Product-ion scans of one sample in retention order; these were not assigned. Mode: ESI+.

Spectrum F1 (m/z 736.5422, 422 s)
[57.0705,14]
[74.0969,100]
[439.2026,6]
[495.2652,13]
[551.3278,16]
[607.3895,10]
[663.4528,7]

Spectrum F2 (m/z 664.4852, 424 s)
[57.0705,22]
[74.0969,100]
[101.9949,5]
[225.0506,7]
[357.0974,6]
[367.1441,7]
[423.2072,20]
[440.2063,15]
[479.2693,34]
[495.2638,12]
[496.2708,21]
[535.3291,14]
[552.3289,20]
[608.3901,13]

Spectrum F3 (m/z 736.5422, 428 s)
[57.0705,14]
[74.0969,100]
[439.2022,7]
[495.2650,12]
[551.3269,11]
[607.3906,8]
[663.4543,5]

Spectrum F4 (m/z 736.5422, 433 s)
[57.0705,14]
[74.0969,100]
[383.1402,5]
[439.2018,6]
[495.2647,12]
[551.3265,9]
[607.3884,7]

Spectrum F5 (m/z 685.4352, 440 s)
[74.0968,6]
[85.0156,5]
[303.3251,8]
[320.1891,5]
[346.0450,4]
[485.3030,10]
[541.3631,16]
[556.3883,18]
[632.5521,5]
[685.4343,100]

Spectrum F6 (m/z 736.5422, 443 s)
[57.0705,14]
[74.0969,100]
[383.1411,4]
[439.2007,7]
[495.2656,11]
[551.3268,8]
[607.3874,5]

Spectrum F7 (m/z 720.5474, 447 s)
[57.0705,10]
[74.0970,40]
[403.2391,5]
[423.2101,22]
[479.2704,41]
[535.3332,100]
[591.3953,44]
[647.4568,27]

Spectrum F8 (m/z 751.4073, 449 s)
[57.0706,7]
[74.0970,8]
[187.2409,5]
[225.0415,7]
[694.3496,20]
[710.3826,96]
[745.2628,6]
[751.4047,100]

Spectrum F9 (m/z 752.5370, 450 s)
[57.0705,13]
[74.0970,100]
[455.1971,6]
[511.2593,8]
[567.3194,5]
[695.3448,7]
[711.3797,34]

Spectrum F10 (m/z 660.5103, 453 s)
[57.0705,14]
[74.0970,100]
[251.0465,13]
[307.1088,15]
[363.1711,21]
[419.2336,7]

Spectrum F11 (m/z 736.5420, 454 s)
[57.0705,15]
[74.0969,100]
[383.1417,4]
[439.2034,7]
[495.2650,12]
[551.3279,7]
[607.3897,5]

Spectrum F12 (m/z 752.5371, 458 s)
[57.0707,13]
[74.0970,100]
[225.0409,4]
[399.1344,6]
[455.1987,9]
[511.2595,7]
[567.3212,5]
[695.3464,4]
[711.3768,19]

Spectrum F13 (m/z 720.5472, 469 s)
[57.0705,16]
[74.0969,92]
[385.2285,10]
[423.2086,16]
[479.2707,38]
[535.3331,100]
[591.3962,40]
[647.4599,11]

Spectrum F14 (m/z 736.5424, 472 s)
[57.0705,14]
[74.0969,100]
[439.2026,6]
[495.2665,10]
[551.3248,6]
[607.3898,6]

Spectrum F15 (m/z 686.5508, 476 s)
[57.0706,36]
[69.9212,4]
[74.0970,100]
[149.0958,5]
[225.0356,8]
[276.6917,5]
[319.7722,5]
[333.1475,10]
[389.2080,15]
[445.2718,8]

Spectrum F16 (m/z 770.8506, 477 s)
[56.9540,4]
[90.9771,75]
[124.9684,4]
[134.9504,5]
[144.9825,4]
[158.9641,66]
[172.9236,5]
[225.0302,8]
[226.9511,100]
[362.9263,12]
[425.8595,5]

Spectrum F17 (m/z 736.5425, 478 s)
[57.0706,13]
[74.0969,100]
[383.1384,4]
[439.2023,7]
[495.2653,12]
[551.3283,6]

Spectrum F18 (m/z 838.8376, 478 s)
[90.9771,50]
[158.9642,54]
[223.2693,6]
[226.9512,100]
[294.9358,6]
[303.3304,4]
[362.9270,16]
[430.9113,4]

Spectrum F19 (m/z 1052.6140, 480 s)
[74.0970,18]
[90.9769,7]
[225.0513,5]
[226.9510,10]
[267.0240,21]
[321.0705,100]
[323.0861,19]
[377.1332,85]
[379.1485,34]
[433.1953,43]
[489.2605,4]
[867.3985,5]
[923.4695,15]
[979.5260,14]

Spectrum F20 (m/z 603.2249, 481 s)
[251.1377,11]
[303.3166,13]
[329.0890,5]
[475.0872,5]
[498.5060,5]
[535.2375,100]

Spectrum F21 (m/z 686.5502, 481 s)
[57.0705,34]
[74.0970,100]
[149.0959,4]
[239.1054,6]
[277.0860,5]
[333.1471,11]
[389.2106,14]
[408.3026,5]
[445.2734,9]

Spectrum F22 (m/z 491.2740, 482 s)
[57.0705,52]
[90.9771,9]
[267.0236,100]
[323.0858,66]
[379.1490,69]

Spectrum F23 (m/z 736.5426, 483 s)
[57.0706,13]
[74.0970,100]
[439.2018,5]
[495.2658,11]
[551.3325,7]
[607.3871,5]

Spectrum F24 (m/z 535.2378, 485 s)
[50.9224,5]
[106.0890,6]
[225.0361,11]
[251.1377,11]
[303.3336,6]
[535.2379,100]

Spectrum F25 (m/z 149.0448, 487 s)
[51.9262,13]
[65.0389,13]
[73.0473,45]
[75.0267,23]
[91.0578,100]
[93.0364,51]
[116.9722,16]
[121.0289,73]
[121.0367,15]
[132.1100,14]
[149.0445,66]

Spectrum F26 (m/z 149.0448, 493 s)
[65.0393,15]
[73.0475,26]
[75.0266,20]
[91.0578,100]
[93.0369,49]
[107.9954,13]
[121.0285,48]
[121.9666,14]
[149.0448,51]

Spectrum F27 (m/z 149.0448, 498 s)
[65.0392,25]
[72.9625,14]
[73.0474,51]
[75.0267,28]
[91.0579,100]
[93.0367,57]
[121.0284,62]
[138.9852,14]
[149.0447,68]

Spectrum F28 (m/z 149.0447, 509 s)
[54.9693,9]
[61.0222,10]
[65.0391,11]
[73.0472,32]
[75.0266,20]
[79.9493,12]
[91.0578,100]
[93.0368,42]
[107.9060,10]
[113.9635,15]
[115.9696,22]
[121.0285,47]
[143.9268,14]
[149.0449,35]

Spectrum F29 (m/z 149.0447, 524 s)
[73.0472,42]
[75.0266,23]
[91.0577,100]
[93.0371,54]
[107.9060,16]
[115.9698,35]
[121.0288,52]
[121.0380,10]
[143.9272,12]
[149.0444,55]

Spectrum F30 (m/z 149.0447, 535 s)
[65.0390,17]
[73.0472,50]
[75.0267,40]
[91.0578,100]
[93.0370,63]
[115.9700,16]
[116.9667,9]
[121.0286,22]
[125.9168,9]
[133.0144,9]
[149.0453,58]

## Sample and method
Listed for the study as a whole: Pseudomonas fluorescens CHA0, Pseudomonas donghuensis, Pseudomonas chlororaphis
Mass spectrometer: Q Exactive HF
Preparation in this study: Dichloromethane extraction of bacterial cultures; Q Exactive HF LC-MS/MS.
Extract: dichloromethane
Study: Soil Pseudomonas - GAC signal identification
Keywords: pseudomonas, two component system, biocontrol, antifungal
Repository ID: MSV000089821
